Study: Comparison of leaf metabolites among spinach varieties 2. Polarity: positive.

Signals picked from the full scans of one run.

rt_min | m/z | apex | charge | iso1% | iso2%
11.26 | 502.567 | 1.6e4 | - | - | -
11.29 | 614.258 | 2.6e4 | - | - | -
11.32 | 614.229 | 1.7e4 | - | - | -
11.35 | 266.233 | 1.5e4 | - | - | -
11.35 | 460.696 | 1.5e4 | - | - | -
11.37 | 614.251 | 3.4e4 | - | - | -
11.37 | 691.032 | 3.3e4 | - | - | -
11.37 | 552.829 | 3.0e4 | - | - | -
11.37 | 394.876 | 2.5e4 | - | - | -
11.37 | 1382.004 | 2.3e4 | - | - | -
11.37 | 460.691 | 2.3e4 | - | - | -
11.37 | 502.572 | 2.1e4 | - | - | -
11.37 | 425.256 | 1.7e4 | - | - | -
11.37 | 425.251 | 1.7e4 | - | - | -
11.37 | 368.554 | 1.5e4 | - | - | -
11.39 | 308.082 | 2.6e4 | 2 | 26 | -
11.39 | 1105.598 | 1.6e4 | - | - | -
11.42 | 429.118 | 1.7e4 | - | - | -
11.42 | 368.546 | 1.5e4 | - | - | -
11.44 | 789.745 | 2.7e4 | - | - | -
11.44 | 502.562 | 1.6e4 | - | - | -
11.44 | 691.046 | 1.6e4 | - | - | -
11.44 | 460.687 | 1.5e4 | - | - | -
11.44 | 308.084 | 1.4e4 | - | - | -
11.47 | 394.881 | 2.2e4 | - | - | -
11.47 | 921.364 | 2.1e4 | - | - | -
11.47 | 368.557 | 1.4e4 | - | - | -
11.50 | 1105.629 | 1.6e4 | - | - | -
11.55 | 236.185 | 1.3e4 | - | - | -
11.61 | 552.794 | 2.0e4 | - | - | -
11.61 | 394.854 | 1.5e4 | - | - | -
11.64 | 690.981 | 2.3e4 | - | - | -
11.64 | 614.212 | 2.3e4 | - | - | -
11.64 | 425.226 | 1.3e4 | - | - | -
11.67 | 394.870 | 2.1e4 | - | - | -
11.67 | 425.243 | 2.0e4 | - | - | -
11.70 | 425.233 | 1.6e4 | - | - | -
11.70 | 307.084 | 1.4e4 | - | - | -
11.73 | 368.546 | 1.5e4 | - | - | -
11.82 | 368.539 | 1.6e4 | - | - | -
11.85 | 425.238 | 2.0e4 | - | - | -
11.88 | 812.421 | 1.4e4 | - | - | -
11.90 | 425.247 | 2.8e4 | - | - | -
11.90 | 245.077 | 2.3e4 | - | - | -
11.93 | 552.816 | 3.5e4 | - | - | -
11.93 | 921.354 | 2.9e4 | - | - | -
11.93 | 502.562 | 2.5e4 | - | - | -
11.93 | 286.104 | 1.6e4 | - | - | -
11.93 | 345.515 | 1.3e4 | - | - | -
11.96 | 1105.584 | 2.3e4 | - | - | -
11.96 | 215.842 | 1.6e4 | - | - | -
11.99 | 614.249 | 4.5e4 | - | - | -
11.99 | 425.251 | 3.2e4 | - | - | -
11.99 | 215.841 | 1.4e4 | - | - | -
11.99 | 539.612 | 1.4e4 | - | - | -
12.02 | 691.005 | 4.4e4 | - | - | -
12.02 | 614.230 | 3.8e4 | - | - | -
12.02 | 552.808 | 3.2e4 | - | - | -
12.02 | 789.716 | 3.0e4 | - | - | -
12.02 | 614.218 | 3.0e4 | - | - | -
12.02 | 690.991 | 2.2e4 | - | - | -
12.02 | 921.333 | 2.2e4 | - | - | -
12.02 | 359.738 | 1.9e4 | - | - | -
12.02 | 173.129 | 1.8e4 | - | - | -
12.02 | 539.593 | 1.8e4 | - | - | -
12.02 | 380.301 | 1.8e4 | - | - | -
12.02 | 269.800 | 1.7e4 | - | - | -
12.02 | 460.669 | 1.6e4 | - | - | -
12.02 | 425.234 | 1.6e4 | - | - | -
12.02 | 173.128 | 1.5e4 | - | - | -
12.02 | 611.288 | 1.5e4 | - | - | -
12.02 | 610.212 | 1.4e4 | - | - | -
12.05 | 394.867 | 3.1e4 | - | - | -
12.05 | 215.843 | 1.4e4 | - | - | -
12.08 | 552.829 | 2.7e4 | - | - | -
12.08 | 921.364 | 2.3e4 | - | - | -
12.08 | 394.883 | 2.3e4 | - | - | -
12.08 | 425.260 | 1.9e4 | - | - | -
12.08 | 539.602 | 1.7e4 | - | - | -
12.11 | 614.253 | 3.6e4 | - | - | -
12.11 | 1382.013 | 2.5e4 | - | - | -
12.11 | 266.233 | 1.7e4 | - | - | -
12.11 | 268.104 | 1.5e4 | - | - | -
12.20 | 540.613 | 4.0e4 | - | - | -
12.20 | 541.281 | 2.0e4 | - | - | -
12.25 | 182.081 | 2.1e4 | - | - | -
12.28 | 182.081 | 2.8e4 | - | - | -
12.28 | 394.886 | 2.3e4 | - | - | -
12.28 | 460.697 | 1.9e4 | - | - | -
12.31 | 789.757 | 2.6e4 | - | - | -
12.31 | 502.579 | 1.8e4 | - | - | -
12.33 | 268.105 | 4.1e4 | - | - | -
12.39 | 173.128 | 2.4e4 | - | - | -
12.39 | 368.557 | 1.7e4 | - | - | -
12.42 | 691.004 | 3.9e4 | - | - | -
12.42 | 394.865 | 2.5e4 | - | - | -
12.42 | 425.239 | 2.2e4 | - | - | -
12.42 | 368.542 | 2.0e4 | - | - | -
12.44 | 460.684 | 4.5e4 | - | - | -
12.44 | 502.563 | 4.5e4 | - | - | -
12.44 | 425.244 | 4.1e4 | - | - | -
12.44 | 1381.977 | 4.1e4 | - | - | -
12.44 | 921.341 | 3.7e4 | - | - | -
12.44 | 1105.598 | 3.7e4 | - | - | -
12.44 | 368.545 | 3.7e4 | - | - | -
12.44 | 345.513 | 2.4e4 | - | - | -
12.44 | 173.129 | 1.9e4 | - | - | -
12.44 | 325.189 | 1.8e4 | - | - | -
12.47 | 552.833 | 4.5e4 | - | - | -
12.47 | 1381.997 | 3.8e4 | - | - | -
12.47 | 460.688 | 3.5e4 | - | - | -
12.47 | 425.257 | 3.3e4 | - | - | -
12.47 | 502.575 | 3.3e4 | - | - | -
12.47 | 460.693 | 3.2e4 | - | - | -
12.47 | 394.882 | 3.2e4 | - | - | -
12.47 | 364.066 | 2.2e4 | - | - | -
12.47 | 179.868 | 2.1e4 | - | - | -
12.47 | 614.271 | 1.9e4 | - | - | -
12.47 | 345.526 | 1.6e4 | - | - | -
12.47 | 325.192 | 1.4e4 | - | - | -
12.47 | 223.549 | 1.4e4 | - | - | -
12.47 | 223.551 | 1.4e4 | - | - | -
12.50 | 394.877 | 4.1e4 | - | - | -
12.50 | 425.251 | 3.5e4 | - | - | -
12.50 | 1105.619 | 3.3e4 | - | - | -
12.50 | 552.812 | 3.2e4 | - | - | -
12.50 | 368.552 | 2.9e4 | - | - | -
12.50 | 379.039 | 2.7e4 | - | - | -
12.50 | 1140.651 | 2.2e4 | - | - | -
12.50 | 345.518 | 1.8e4 | - | - | -
12.52 | 460.678 | 2.5e4 | - | - | -
12.60 | 614.234 | 3.9e4 | - | - | -
12.60 | 502.555 | 2.3e4 | - | - | -
12.60 | 236.184 | 1.5e4 | - | - | -
12.66 | 614.217 | 2.6e4 | - | - | -
12.66 | 552.797 | 2.1e4 | - | - | -
12.66 | 1105.558 | 1.6e4 | - | - | -
12.66 | 502.546 | 1.6e4 | - | - | -
12.74 | 540.947 | 3.5e4 | - | - | -
12.74 | 236.185 | 1.5e4 | - | - | -
12.76 | 691.042 | 3.4e4 | - | - | -
12.76 | 614.260 | 3.3e4 | - | - | -
12.76 | 425.262 | 2.0e4 | - | - | -
12.79 | 394.887 | 2.3e4 | - | - | -
12.79 | 541.281 | 1.5e4 | - | - | -
12.85 | 502.562 | 1.9e4 | - | - | -
12.85 | 266.233 | 1.4e4 | - | - | -
12.88 | 614.223 | 3.6e4 | - | - | -
12.88 | 394.863 | 2.9e4 | - | - | -
12.88 | 552.803 | 2.9e4 | - | - | -
12.88 | 425.236 | 2.3e4 | - | - | -
12.88 | 502.552 | 2.2e4 | - | - | -
12.88 | 460.671 | 1.9e4 | - | - | -
12.88 | 345.506 | 1.3e4 | - | - | -
12.90 | 691.003 | 3.4e4 | - | - | -
12.90 | 789.713 | 2.5e4 | - | - | -
12.97 | 266.233 | 1.3e4 | - | - | -
13.00 | 614.269 | 3.6e4 | - | - | -
13.00 | 789.764 | 2.7e4 | - | - | -
13.00 | 379.039 | 2.6e4 | - | - | -
13.00 | 502.586 | 1.8e4 | - | - | -
13.03 | 812.417 | 1.6e4 | - | - | -
13.06 | 691.036 | 3.9e4 | - | - | -
13.06 | 377.042 | 3.4e4 | - | - | -
13.06 | 552.836 | 2.3e4 | - | - | -
13.09 | 614.258 | 3.8e4 | - | - | -
13.09 | 552.830 | 3.0e4 | - | - | -
13.09 | 394.886 | 2.6e4 | - | - | -
13.09 | 502.574 | 2.2e4 | - | - | -
13.09 | 425.261 | 2.1e4 | - | - | -
13.09 | 460.697 | 2.0e4 | - | - | -
13.09 | 368.560 | 1.7e4 | - | - | -
13.11 | 789.727 | 4.5e4 | - | - | -
13.11 | 540.947 | 3.6e4 | - | - | -
13.11 | 394.872 | 3.6e4 | - | - | -
13.11 | 502.560 | 3.3e4 | - | - | -
13.11 | 425.249 | 3.3e4 | - | - | -
13.11 | 921.341 | 3.2e4 | - | - | -
13.11 | 460.682 | 2.8e4 | - | - | -
13.11 | 469.354 | 1.5e4 | - | - | -
13.14 | 1381.973 | 3.9e4 | - | - | -
13.14 | 199.192 | 3.6e4 | - | - | -
13.14 | 614.224 | 3.3e4 | - | - | -
13.14 | 1105.593 | 3.2e4 | - | - | -
13.14 | 394.867 | 3.0e4 | - | - | -
13.14 | 502.552 | 2.9e4 | - | - | -
13.14 | 368.549 | 2.7e4 | - | - | -
13.14 | 650.443 | 2.6e4 | 2 | 85 | -
13.14 | 359.732 | 2.3e4 | - | - | -
13.14 | 269.800 | 2.3e4 | - | - | -
13.14 | 460.674 | 2.1e4 | - | - | -
13.14 | 539.590 | 2.1e4 | - | - | -
13.14 | 359.739 | 2.1e4 | - | - | -
13.14 | 368.541 | 2.0e4 | - | - | -
13.14 | 215.841 | 1.9e4 | - | - | -
13.14 | 345.520 | 1.7e4 | - | - | -
13.14 | 345.514 | 1.6e4 | - | - | -
13.14 | 179.870 | 1.6e4 | - | - | -
13.14 | 179.871 | 1.4e4 | - | - | -
13.14 | 345.509 | 1.4e4 | - | - | -
13.14 | 223.552 | 1.3e4 | - | - | -
13.17 | 199.192 | 4.1e4 | - | - | -
13.17 | 921.357 | 4.0e4 | - | - | -
13.17 | 1105.622 | 3.6e4 | - | - | -
13.17 | 359.736 | 2.2e4 | - | - | -
13.17 | 539.609 | 2.2e4 | - | - | -
13.17 | 215.843 | 2.1e4 | - | - | -
13.17 | 269.802 | 2.0e4 | - | - | -
13.17 | 269.805 | 1.9e4 | - | - | -
13.17 | 179.869 | 1.7e4 | - | - | -
13.17 | 215.842 | 1.5e4 | - | - | -
13.17 | 215.334 | 1.4e4 | - | - | -
13.20 | 425.243 | 2.7e4 | - | - | -
13.20 | 368.546 | 2.6e4 | - | - | -
13.20 | 307.124 | 1.4e4 | - | - | -
13.20 | 154.174 | 1.4e4 | - | - | -
13.23 | 614.206 | 1.4e4 | - | - | -
13.23 | 541.281 | 1.4e4 | - | - | -
13.26 | 552.807 | 3.4e4 | - | - | -
13.26 | 425.238 | 2.7e4 | - | - | -
13.26 | 394.863 | 2.2e4 | - | - | -
13.29 | 540.947 | 3.3e4 | - | - | -
13.29 | 385.171 | 2.9e4 | - | - | -
13.29 | 402.198 | 2.0e4 | - | - | -
13.38 | 812.418 | 2.0e4 | - | - | -
13.44 | 430.193 | 2.1e4 | - | - | -
13.47 | 691.022 | 3.3e4 | - | - | -
13.47 | 552.823 | 2.9e4 | - | - | -
13.50 | 691.045 | 3.6e4 | - | - | -
13.50 | 614.265 | 3.5e4 | - | - | -
13.50 | 552.840 | 3.0e4 | - | - | -
13.50 | 921.379 | 2.0e4 | - | - | -
13.50 | 502.582 | 2.0e4 | - | - | -
13.50 | 425.264 | 1.9e4 | - | - | -
13.50 | 460.701 | 1.8e4 | - | - | -
13.50 | 368.561 | 1.7e4 | - | - | -
13.53 | 789.743 | 2.6e4 | - | - | -
13.53 | 394.879 | 2.1e4 | - | - | -
13.53 | 425.256 | 2.1e4 | - | - | -
13.53 | 1382.007 | 2.0e4 | - | - | -
13.56 | 691.033 | 3.4e4 | - | - | -
13.56 | 789.757 | 2.8e4 | - | - | -
13.56 | 394.891 | 1.3e4 | - | - | -
13.59 | 541.281 | 1.8e4 | - | - | -
13.59 | 691.059 | 1.8e4 | - | - | -
13.59 | 552.848 | 1.7e4 | - | - | -
13.59 | 425.270 | 1.7e4 | - | - | -
13.59 | 614.275 | 1.6e4 | - | - | -
13.62 | 614.254 | 3.4e4 | - | - | -
13.62 | 552.830 | 2.7e4 | - | - | -
13.62 | 502.575 | 1.8e4 | - | - | -
13.62 | 368.556 | 1.5e4 | - | - | -
13.65 | 425.247 | 2.1e4 | - | - | -
13.65 | 414.198 | 1.5e4 | - | - | -
13.68 | 789.731 | 3.1e4 | - | - | -
13.68 | 552.820 | 3.0e4 | - | - | -
13.68 | 502.559 | 2.3e4 | - | - | -
13.68 | 921.346 | 2.1e4 | - | - | -
13.68 | 460.687 | 1.9e4 | - | - | -
13.71 | 789.699 | 2.8e4 | - | - | -
13.71 | 394.861 | 2.4e4 | - | - | -
13.71 | 425.236 | 2.0e4 | - | - | -
13.71 | 502.549 | 1.8e4 | - | - | -
13.71 | 368.538 | 1.4e4 | - | - | -
13.73 | 379.039 | 3.2e4 | - | - | -
13.73 | 394.867 | 1.4e4 | - | - | -
13.76 | 541.282 | 2.1e4 | - | - | -
13.76 | 614.225 | 1.8e4 | - | - | -
13.76 | 611.287 | 1.8e4 | - | - | -
13.82 | 614.243 | 3.5e4 | - | - | -
13.82 | 394.874 | 2.5e4 | - | - | -
13.82 | 539.608 | 1.4e4 | - | - | -
13.82 | 691.052 | 1.4e4 | - | - | -
13.85 | 502.566 | 2.0e4 | - | - | -
13.85 | 266.233 | 1.9e4 | - | - | -
13.85 | 1105.603 | 1.9e4 | - | - | -
13.85 | 368.551 | 1.6e4 | - | - | -
13.88 | 691.006 | 3.2e4 | - | - | -
13.88 | 552.810 | 2.6e4 | - | - | -
13.88 | 425.241 | 2.0e4 | - | - | -
13.94 | 236.184 | 1.7e4 | - | - | -
13.97 | 614.263 | 2.6e4 | - | - | -
14.05 | 614.255 | 4.0e4 | - | - | -
14.05 | 691.039 | 3.6e4 | - | - | -
14.05 | 552.834 | 3.1e4 | - | - | -
14.05 | 394.884 | 2.9e4 | - | - | -
14.05 | 502.577 | 2.6e4 | - | - | -
14.05 | 425.259 | 2.6e4 | - | - | -
14.05 | 460.697 | 2.3e4 | - | - | -
14.05 | 1382.022 | 2.2e4 | - | - | -
14.05 | 374.109 | 2.1e4 | - | - | -
14.05 | 1105.626 | 2.0e4 | - | - | -
14.05 | 368.559 | 1.8e4 | - | - | -
14.05 | 345.524 | 1.4e4 | - | - | -
14.08 | 921.371 | 2.2e4 | - | - | -
14.11 | 502.560 | 2.0e4 | - | - | -
14.11 | 541.281 | 1.7e4 | - | - | -
14.14 | 614.275 | 1.4e4 | - | - | -
14.20 | 691.018 | 4.1e4 | - | - | -
14.20 | 552.818 | 3.1e4 | - | - | -
14.20 | 789.735 | 3.1e4 | - | - | -
14.20 | 502.566 | 2.7e4 | - | - | -
14.20 | 425.250 | 2.6e4 | - | - | -
14.20 | 460.686 | 2.3e4 | - | - | -
14.20 | 921.347 | 2.1e4 | - | - | -
14.20 | 1105.605 | 1.9e4 | - | - | -
14.23 | 691.001 | 2.7e4 | - | - | -
14.23 | 789.708 | 2.0e4 | - | - | -
14.23 | 266.233 | 1.8e4 | - | - | -
14.26 | 394.868 | 2.1e4 | - | - | -
14.29 | 611.287 | 1.5e4 | - | - | -
14.32 | 394.881 | 2.3e4 | - | - | -
14.32 | 502.573 | 2.1e4 | - | - | -
14.38 | 552.826 | 3.1e4 | - | - | -
14.38 | 1382.005 | 2.2e4 | - | - | -
14.38 | 394.886 | 1.5e4 | - | - | -
14.40 | 691.039 | 4.0e4 | - | - | -
14.40 | 614.263 | 3.3e4 | - | - | -
14.40 | 691.051 | 3.3e4 | - | - | -
14.40 | 614.272 | 3.3e4 | - | - | -
14.40 | 789.760 | 2.8e4 | - | - | -
14.40 | 552.846 | 2.6e4 | - | - | -
14.40 | 552.835 | 2.4e4 | - | - | -
14.40 | 394.877 | 2.2e4 | - | - | -
14.40 | 1105.653 | 2.1e4 | - | - | -
14.40 | 460.701 | 1.5e4 | - | - | -
14.40 | 368.558 | 1.4e4 | - | - | -
14.47 | 460.692 | 1.7e4 | - | - | -
14.52 | 614.206 | 2.2e4 | - | - | -
14.55 | 552.809 | 1.9e4 | - | - | -
14.55 | 368.539 | 1.5e4 | - | - | -
14.55 | 502.554 | 1.3e4 | - | - | -
14.58 | 368.543 | 1.4e4 | - | - | -
14.61 | 690.982 | 3.5e4 | - | - | -
14.61 | 368.533 | 1.9e4 | - | - | -
14.64 | 614.220 | 4.4e4 | - | - | -
14.64 | 690.994 | 4.2e4 | - | - | -
14.64 | 552.799 | 3.4e4 | - | - | -
14.64 | 502.547 | 2.6e4 | - | - | -
14.64 | 460.669 | 2.2e4 | - | - | -
14.64 | 359.743 | 1.4e4 | - | - | -
14.66 | 207.113 | 2.9e4 | - | - | -
14.66 | 539.599 | 2.1e4 | - | - | -
14.66 | 539.580 | 2.0e4 | - | - | -
14.66 | 179.870 | 1.6e4 | - | - | -
14.66 | 179.869 | 1.6e4 | - | - | -
14.69 | 552.826 | 4.1e4 | - | - | -
14.69 | 394.879 | 3.3e4 | - | - | -
14.69 | 502.568 | 2.6e4 | - | - | -
14.69 | 345.519 | 1.9e4 | - | - | -
14.69 | 539.611 | 1.7e4 | - | - | -
14.71 | 323.637 | 3.1e4 | - | - | -
14.71 | 359.728 | 1.7e4 | - | - | -
14.71 | 1139.648 | 1.6e4 | - | - | -
14.74 | 789.725 | 4.4e4 | - | - | -
14.74 | 1381.985 | 3.5e4 | - | - | -
14.74 | 502.561 | 3.4e4 | - | - | -
14.74 | 460.683 | 3.2e4 | - | - | -
14.74 | 1105.600 | 3.2e4 | - | - | -
14.74 | 921.340 | 2.9e4 | - | - | -
14.74 | 215.842 | 1.8e4 | - | - | -
14.74 | 345.512 | 1.7e4 | - | - | -
14.74 | 179.868 | 1.6e4 | - | - | -
14.74 | 325.190 | 1.3e4 | - | - | -
14.77 | 394.872 | 4.0e4 | - | - | -
14.77 | 425.246 | 3.3e4 | - | - | -
14.77 | 368.548 | 2.6e4 | - | - | -
14.77 | 249.207 | 1.3e4 | - | - | -
14.83 | 394.876 | 2.8e4 | - | - | -
14.83 | 425.251 | 2.4e4 | - | - | -
14.91 | 614.217 | 3.8e4 | - | - | -
14.91 | 690.999 | 3.5e4 | - | - | -
14.91 | 552.797 | 3.3e4 | - | - | -
14.91 | 585.206 | 2.5e4 | - | - | -
14.91 | 394.860 | 2.3e4 | - | - | -
14.91 | 1105.563 | 2.3e4 | - | - | -
14.91 | 921.311 | 2.2e4 | - | - | -
14.91 | 502.546 | 1.9e4 | - | - | -
14.94 | 384.116 | 2.0e4 | - | - | -
14.94 | 394.850 | 1.9e4 | - | - | -
14.94 | 266.233 | 1.6e4 | - | - | -
14.97 | 551.352 | 1.6e4 | - | - | -
14.97 | 502.538 | 1.6e4 | - | - | -
15.00 | 552.789 | 2.3e4 | - | - | -
15.00 | 394.854 | 2.1e4 | - | - | -
15.00 | 541.281 | 1.6e4 | - | - | -
15.09 | 921.351 | 1.8e4 | - | - | -
15.11 | 502.559 | 2.4e4 | - | - | -
15.11 | 345.511 | 1.5e4 | - | - | -
15.14 | 394.868 | 3.0e4 | - | - | -
15.14 | 691.019 | 2.9e4 | - | - | -
15.14 | 425.242 | 2.7e4 | - | - | -
15.14 | 789.733 | 2.3e4 | - | - | -
15.14 | 541.282 | 2.0e4 | - | - | -
15.14 | 368.543 | 1.9e4 | - | - | -
15.14 | 266.233 | 1.5e4 | - | - | -
15.14 | 460.684 | 1.3e4 | - | - | -
15.17 | 552.809 | 3.6e4 | - | - | -
15.17 | 456.163 | 3.4e4 | - | - | -
15.17 | 789.720 | 3.2e4 | - | - | -
